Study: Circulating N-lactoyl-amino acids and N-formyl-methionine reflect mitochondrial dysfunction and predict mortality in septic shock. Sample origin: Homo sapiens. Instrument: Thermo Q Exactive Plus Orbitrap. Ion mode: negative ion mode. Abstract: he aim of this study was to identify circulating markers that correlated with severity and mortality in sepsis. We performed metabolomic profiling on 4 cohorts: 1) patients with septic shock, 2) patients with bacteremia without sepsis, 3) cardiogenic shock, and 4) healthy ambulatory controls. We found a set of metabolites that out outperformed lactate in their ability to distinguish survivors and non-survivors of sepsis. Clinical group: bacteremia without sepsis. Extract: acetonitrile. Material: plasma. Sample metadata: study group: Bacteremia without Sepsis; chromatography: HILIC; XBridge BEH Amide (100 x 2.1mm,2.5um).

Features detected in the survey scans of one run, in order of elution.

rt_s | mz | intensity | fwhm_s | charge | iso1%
187 | 91.030 | 2.8e5 | 32 | - | -
187 | 135.012 | 9.8e4 | 11 | - | -
187 | 301.011 | 9.4e4 | 11 | - | -
187 | 422.121 | 7.5e4 | 5 | - | -
187 | 213.002 | 6.7e4 | 8 | - | -
188 | 435.089 | 3.1e5 | 5 | - | -
188 | 306.058 | 2.4e5 | 7 | - | -
188 | 192.990 | 1.1e5 | 9 | - | -
188 | 421.092 | 9.3e4 | 5 | - | -
188 | 236.009 | 7.9e4 | 5 | - | -
188 | 74.962 | 4.4e4 | 5 | - | -
189 | 273.992 | 5.0e5 | 7 | - | -
189 | 195.087 | 5.0e5 | 9 | - | -
189 | 407.280 | 4.0e5 | 12 | - | -
189 | 239.009 | 2.6e5 | 5 | - | -
189 | 460.103 | 1.7e5 | 6 | - | -
189 | 275.989 | 1.7e5 | 7 | - | -
189 | 303.083 | 1.3e5 | 9 | - | -
189 | 119.947 | 1.2e5 | 5 | - | -
189 | 335.079 | 1.2e5 | 6 | - | -
189 | 460.172 | 1.0e5 | 7 | - | -
189 | 241.006 | 8.6e4 | 5 | - | -
189 | 506.265 | 7.7e4 | 5 | - | -
190 | 197.808 | 3.9e5 | 11 | - | -
190 | 195.811 | 3.1e5 | 11 | - | -
190 | 425.120 | 3.0e5 | 7 | - | -
190 | 383.047 | 2.6e5 | 6 | - | -
190 | 186.056 | 2.0e5 | 11 | - | -
190 | 199.805 | 2.0e5 | 11 | - | -
190 | 320.065 | 9.8e4 | 11 | - | -
190 | 646.283 | 8.4e4 | 6 | - | -
190 | 333.947 | 6.9e4 | 5 | - | -
190 | 314.151 | 5.4e4 | 7 | - | -
190 | 289.966 | 5.0e4 | 5 | - | -
191 | 288.922 | 8.2e5 | 6 | - | -
191 | 286.925 | 7.9e5 | 7 | - | -
191 | 581.240 | 4.1e5 | 26 | 1 | 44
191 | 201.027 | 3.7e5 | 7 | - | -
191 | 250.948 | 3.4e5 | 6 | - | -
191 | 158.021 | 2.1e5 | 11 | - | -
191 | 252.946 | 1.6e5 | 8 | - | -
191 | 220.065 | 1.5e5 | 7 | - | -
191 | 275.072 | 1.4e5 | 7 | - | -
191 | 112.047 | 1.3e5 | 9 | - | -
191 | 337.040 | 1.3e5 | 9 | - | -
191 | 269.150 | 1.2e5 | 7 | - | -
191 | 142.066 | 1.2e5 | 11 | - | -
191 | 317.066 | 1.2e5 | 7 | - | -
191 | 136.028 | 1.2e5 | 5 | - | -
191 | 331.951 | 1.2e5 | 5 | - | -
191 | 83.014 | 1.1e5 | 18 | - | -
191 | 86.033 | 1.0e5 | 9 | - | -
191 | 261.007 | 7.2e4 | 14 | - | -
191 | 391.906 | 7.0e4 | 5 | - | -
191 | 160.033 | 6.4e4 | 28 | - | -
191 | 196.843 | 4.7e4 | 9 | - | -
192 | 171.008 | 1.1e6 | 7 | - | -
192 | 197.068 | 1.1e6 | 13 | 1 | 7
192 | 150.886 | 1.0e6 | 10 | - | -
192 | 111.020 | 7.6e5 | 9 | - | -
192 | 226.996 | 5.5e5 | 15 | - | -
192 | 149.045 | 4.5e5 | 13 | - | -
192 | 173.004 | 4.1e5 | 12 | - | -
192 | 484.283 | 3.8e5 | 8 | 1 | 36
192 | 154.881 | 3.8e5 | 10 | - | -
192 | 213.017 | 3.7e5 | 15 | - | -
192 | 273.075 | 3.7e5 | 7 | - | -
192 | 374.081 | 3.6e5 | 14 | 1 | 25
192 | 147.030 | 3.4e5 | 14 | - | -
192 | 135.895 | 3.4e5 | 16 | - | -
192 | 280.036 | 2.7e5 | 9 | - | -
192 | 290.919 | 2.6e5 | 6 | - | -
192 | 181.040 | 2.1e5 | 12 | - | -
192 | 476.183 | 2.0e5 | 12 | - | -
192 | 171.043 | 1.9e5 | 11 | - | -
192 | 282.778 | 1.9e5 | 12 | - | -
192 | 92.026 | 1.8e5 | 17 | - | -
192 | 367.153 | 1.7e5 | 8 | - | -
192 | 132.900 | 1.6e5 | 14 | - | -
192 | 245.025 | 1.6e5 | 8 | - | -
192 | 110.025 | 1.6e5 | 9 | - | -
192 | 111.009 | 1.5e5 | 38 | - | -
192 | 617.217 | 1.5e5 | 8 | - | -
192 | 495.260 | 1.5e5 | 19 | - | -
192 | 149.987 | 1.4e5 | 11 | - | -
192 | 137.892 | 1.3e5 | 14 | - | -
192 | 168.034 | 1.2e5 | 8 | - | -
192 | 369.083 | 1.2e5 | 9 | - | -
192 | 236.056 | 1.1e5 | 12 | - | -
192 | 300.067 | 1.1e5 | 13 | - | -
192 | 408.284 | 1.1e5 | 14 | - | -
192 | 443.075 | 1.0e5 | 7 | - | -
192 | 282.033 | 1.0e5 | 7 | - | -
192 | 469.208 | 1.0e5 | 10 | - | -
192 | 281.020 | 9.8e4 | 5 | - | -
192 | 227.104 | 9.5e4 | 29 | - | -
192 | 167.837 | 9.4e4 | 14 | - | -
192 | 200.056 | 9.4e4 | 5 | - | -
192 | 329.152 | 9.2e4 | 14 | - | -
192 | 260.114 | 9.2e4 | 14 | - | -
192 | 135.971 | 8.4e4 | 15 | - | -
192 | 281.114 | 7.5e4 | 5 | - | -
192 | 202.072 | 6.8e4 | 9 | - | -
194 | 136.892 | 8.9e5 | 16 | - | -
194 | 410.058 | 6.1e5 | 12 | 1 | 20
194 | 144.045 | 4.4e5 | 9 | - | -
194 | 170.997 | 4.4e5 | 12 | - | -
194 | 201.113 | 4.3e5 | 30 | 1 | 12
194 | 309.098 | 4.0e5 | 10 | 1 | 17
194 | 208.845 | 3.5e5 | 12 | - | -
194 | 212.839 | 3.1e5 | 10 | - | -
194 | 265.060 | 2.6e5 | 13 | - | -
194 | 242.997 | 2.3e5 | 14 | - | -
194 | 228.993 | 1.8e5 | 14 | - | -
194 | 330.092 | 1.8e5 | 20 | - | -
194 | 166.860 | 1.3e5 | 12 | - | -
194 | 142.998 | 1.1e5 | 15 | - | -
194 | 194.015 | 1.0e5 | 25 | - | -
194 | 204.066 | 9.5e4 | 15 | - | -
194 | 288.769 | 8.7e4 | 8 | - | -
194 | 112.896 | 8.7e4 | 14 | - | -
194 | 291.075 | 8.3e4 | 9 | - | -
194 | 228.813 | 8.2e4 | 8 | - | -
194 | 463.234 | 8.2e4 | 15 | - | -
194 | 220.028 | 7.4e4 | 13 | - | -
194 | 186.077 | 7.3e4 | 13 | - | -
194 | 178.061 | 6.0e4 | 7 | - | -
194 | 208.986 | 5.7e4 | 9 | - | -
194 | 171.831 | 5.5e4 | 7 | - | -
194 | 402.689 | 5.5e4 | 7 | - | -
194 | 327.145 | 5.0e4 | 12 | - | -
195 | 152.884 | 9.8e5 | 10 | - | -
195 | 98.967 | 5.3e5 | 10 | - | -
195 | 266.804 | 4.2e5 | 10 | - | -
195 | 186.041 | 3.7e5 | 10 | - | -
195 | 246.044 | 3.4e5 | 15 | - | -
195 | 239.040 | 2.5e5 | 7 | - | -
195 | 257.078 | 2.5e5 | 9 | - | -
195 | 226.816 | 1.6e5 | 12 | - | -
195 | 191.013 | 1.5e5 | 10 | - | -
195 | 168.857 | 1.4e5 | 9 | - | -
195 | 313.119 | 1.4e5 | 14 | - | -
195 | 110.036 | 1.1e5 | 13 | - | -
195 | 224.819 | 1.1e5 | 9 | - | -
195 | 342.733 | 1.0e5 | 9 | - | -
195 | 509.239 | 9.3e4 | 13 | - | -
195 | 517.257 | 8.7e4 | 13 | - | -
195 | 173.040 | 7.7e4 | 7 | - | -
195 | 257.043 | 7.5e4 | 9 | - | -
195 | 179.047 | 6.6e4 | 30 | - | -
195 | 248.096 | 5.6e4 | 16 | - | -
195 | 189.004 | 5.2e4 | 10 | - | -
195 | 277.033 | 5.0e4 | 8 | - | -
196 | 214.028 | 8.2e5 | 9 | 1 | 17
196 | 268.801 | 7.5e5 | 10 | - | -
196 | 113.049 | 5.7e5 | 9 | - | -
196 | 210.842 | 5.4e5 | 10 | - | -
196 | 134.061 | 5.3e5 | 10 | - | -
196 | 108.902 | 5.1e5 | 18 | - | -
196 | 270.798 | 4.8e5 | 10 | - | -
196 | 145.014 | 3.8e5 | 13 | - | -
196 | 193.024 | 3.5e5 | 13 | - | -
196 | 110.899 | 3.4e5 | 15 | - | -
196 | 284.775 | 3.4e5 | 10 | - | -
196 | 261.087 | 3.0e5 | 8 | - | -
196 | 293.997 | 2.8e5 | 12 | - | -
196 | 326.759 | 2.2e5 | 10 | - | -
196 | 286.772 | 2.0e5 | 9 | - | -
196 | 264.018 | 2.0e5 | 12 | - | -
196 | 272.795 | 1.8e5 | 10 | - | -
196 | 367.168 | 1.7e5 | 12 | - | -
196 | 371.105 | 1.7e5 | 15 | - | -
196 | 211.061 | 1.6e5 | 10 | - | -
196 | 433.236 | 1.6e5 | 14 | 1 | 26
196 | 328.756 | 1.5e5 | 10 | - | -
196 | 250.093 | 1.5e5 | 10 | - | -
196 | 329.161 | 1.4e5 | 13 | - | -
196 | 215.014 | 1.4e5 | 16 | - | -
196 | 275.036 | 1.4e5 | 13 | - | -
196 | 162.023 | 1.3e5 | 12 | - | -
196 | 271.041 | 1.2e5 | 12 | - | -
196 | 219.037 | 1.2e5 | 10 | - | -
196 | 324.762 | 1.1e5 | 9 | - | -
196 | 344.730 | 1.1e5 | 9 | - | -
196 | 204.030 | 1.1e5 | 12 | - | -
196 | 169.834 | 1.1e5 | 14 | - | -
196 | 465.249 | 1.0e5 | 15 | - | -
196 | 384.718 | 9.5e4 | 10 | - | -
196 | 336.160 | 9.3e4 | 9 | - | -
196 | 199.001 | 8.5e4 | 9 | - | -
196 | 342.078 | 8.4e4 | 13 | - | -
196 | 142.014 | 8.4e4 | 19 | - | -
196 | 133.014 | 7.8e4 | 14 | - | -
196 | 477.186 | 7.7e4 | 9 | - | -
196 | 255.135 | 7.3e4 | 14 | - | -
196 | 173.009 | 6.9e4 | 13 | - | -
196 | 340.736 | 6.6e4 | 7 | - | -
196 | 436.174 | 6.6e4 | 12 | - | -
196 | 386.715 | 6.4e4 | 7 | - | -
196 | 373.102 | 5.6e4 | 14 | - | -
